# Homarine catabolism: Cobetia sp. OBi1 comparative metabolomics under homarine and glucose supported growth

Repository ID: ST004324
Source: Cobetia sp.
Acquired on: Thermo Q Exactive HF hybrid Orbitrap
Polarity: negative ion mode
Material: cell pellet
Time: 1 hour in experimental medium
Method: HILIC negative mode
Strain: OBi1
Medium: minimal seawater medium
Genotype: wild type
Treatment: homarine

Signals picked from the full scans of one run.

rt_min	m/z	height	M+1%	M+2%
2.30	99.008	1.4e5	-	-
2.30	131.034	7.6e4	-	-
2.30	143.034	4.6e4	-	-
2.30	623.299	4.4e4	-	-
2.30	170.082	3.5e4	-	-
2.30	275.071	2.7e4	-	-
2.30	293.892	2.6e4	-	-
2.32	173.957	2.5e5	17	-
2.32	123.901	1.8e5	-	-
2.32	125.899	7.7e4	-	-
2.32	212.131	4.4e4	-	-
2.32	560.876	4.0e4	-	-
2.34	88.987	3.0e4	-	-
2.36	174.954	1.5e5	-	-
2.36	169.098	1.4e5	-	-
2.36	202.073	3.1e4	-	-
2.37	339.905	2.0e5	-	-
2.39	194.940	2.1e5	-	-
2.39	208.934	6.6e4	-	-
2.39	164.035	5.9e4	-	-
2.39	134.972	4.0e4	-	-
2.39	212.016	3.2e4	-	-
2.41	61.001	2.0e5	-	-
2.41	210.932	3.3e4	-	-
2.44	136.051	1.3e5	-	-
2.44	233.924	4.6e4	-	-
2.46	310.902	1.8e5	-	-
2.46	105.935	8.9e4	-	-
2.46	117.928	6.3e4	-	-
2.46	312.899	3.5e4	-	-
2.48	170.996	6.6e4	-	-
2.48	79.956	3.1e4	-	-
2.49	140.010	1.1e5	-	-
2.49	61.009	3.0e4	-	-
2.51	232.925	2.4e5	-	-
2.51	159.067	9.0e4	-	-
2.51	93.020	5.9e4	-	-
2.51	68.024	5.2e4	-	-
2.51	134.046	4.3e4	-	-
2.51	85.040	3.1e4	-	-
